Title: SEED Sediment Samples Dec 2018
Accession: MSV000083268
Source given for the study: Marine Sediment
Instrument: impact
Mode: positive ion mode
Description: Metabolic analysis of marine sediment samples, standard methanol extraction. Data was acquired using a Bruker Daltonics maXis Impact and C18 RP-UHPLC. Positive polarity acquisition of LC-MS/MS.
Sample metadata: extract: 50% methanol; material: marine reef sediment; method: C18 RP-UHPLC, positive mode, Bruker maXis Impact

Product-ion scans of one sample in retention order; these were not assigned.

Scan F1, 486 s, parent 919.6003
133.083 1
655.445 1
789.990 2
919.598 100

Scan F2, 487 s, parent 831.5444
308.265 1
831.546 100

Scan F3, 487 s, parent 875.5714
308.271 1
875.570 100

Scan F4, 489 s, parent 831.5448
553.253 6
831.545 100

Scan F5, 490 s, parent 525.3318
283.262 9
284.266 3
354.076 2
523.361 100
525.330 71

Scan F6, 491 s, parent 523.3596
283.261 12
523.359 100

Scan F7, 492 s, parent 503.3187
283.262 18
501.341 3
503.319 100

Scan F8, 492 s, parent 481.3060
283.262 19
284.268 4
479.333 15
481.305 100

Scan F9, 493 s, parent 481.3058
164.921 6
256.259 6
283.260 12
479.330 15
481.306 100

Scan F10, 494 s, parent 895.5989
283.262 1
284.267 1
895.599 100

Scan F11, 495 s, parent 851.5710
283.260 1
284.265 1
851.571 100

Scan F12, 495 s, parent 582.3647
309.278 11
310.281 4
558.014 6
582.366 100

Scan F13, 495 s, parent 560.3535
80.947 1
89.057 2
307.265 1
309.276 10
310.280 4
560.352 100

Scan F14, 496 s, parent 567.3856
283.263 4
309.271 4
311.293 4
312.329 4
538.344 10
538.839 7
567.389 100

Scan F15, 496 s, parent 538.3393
121.100 2
133.084 1
144.082 1
256.262 1
282.283 1
284.296 1
309.278 13
310.281 3
311.288 1
437.232 1
525.289 1
538.338 100

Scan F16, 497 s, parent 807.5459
283.259 1
284.268 1
807.544 100

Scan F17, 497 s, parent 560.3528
309.279 5
310.285 4
560.354 100

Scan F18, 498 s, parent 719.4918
284.267 1
719.492 100

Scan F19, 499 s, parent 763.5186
284.268 1
763.519 100

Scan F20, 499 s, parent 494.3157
89.057 1
309.276 9
310.281 3
311.283 1
491.805 1
494.313 100

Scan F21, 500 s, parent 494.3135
89.061 3
135.005 3
309.275 11
393.203 3
494.313 100

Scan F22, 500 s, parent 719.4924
716.959 3
719.492 100

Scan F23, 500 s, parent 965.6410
309.285 2
965.640 100

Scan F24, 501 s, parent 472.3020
80.950 8
309.276 13
310.285 9
472.299 100

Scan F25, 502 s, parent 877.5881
309.277 1
310.279 1
877.588 100

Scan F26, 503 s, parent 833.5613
310.281 1
833.561 100

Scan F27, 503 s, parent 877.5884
789.548 3
790.535 2
877.588 100

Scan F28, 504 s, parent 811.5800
123.118 2
133.084 11
177.110 5
309.277 100
310.282 24
311.290 2
353.304 3
808.515 3
809.511 5
810.006 2

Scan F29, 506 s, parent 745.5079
745.508 100

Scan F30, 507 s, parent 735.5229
309.278 9
354.074 1
371.164 1
559.132 1
735.524 100

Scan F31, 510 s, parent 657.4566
217.101 1
657.455 100

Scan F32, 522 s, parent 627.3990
184.887 5
542.009 9
624.035 100
625.039 16
627.406 15

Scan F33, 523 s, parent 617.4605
125.988 1
168.002 2
186.962 1
204.971 2
245.937 1
268.984 1
269.937 5
274.933 1
287.946 1
289.943 3
290.929 2
291.938 3
309.955 2
311.945 1
329.953 1
331.954 5
333.947 2
351.961 7
352.942 3
353.953 2
373.963 2
391.969 1
393.969 11
395.965 1
413.974 7
415.971 6
455.987 11
457.984 4
475.993 12
477.988 22
478.979 3
520.002 2
540.005 51
541.006 2
558.016 18
617.460 100

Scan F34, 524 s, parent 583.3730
311.301 6
354.086 5
558.018 15
581.295 5
583.375 100

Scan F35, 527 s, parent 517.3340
311.292 18
517.334 100

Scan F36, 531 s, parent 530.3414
173.078 5
184.885 8
530.343 100

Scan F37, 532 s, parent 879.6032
354.076 4
797.047 3
879.604 100

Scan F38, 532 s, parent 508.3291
80.945 15
184.887 26
256.262 37
283.264 39
508.329 100

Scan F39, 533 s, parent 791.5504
89.058 1
312.297 1
789.528 3
791.550 100

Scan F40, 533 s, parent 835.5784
835.578 100
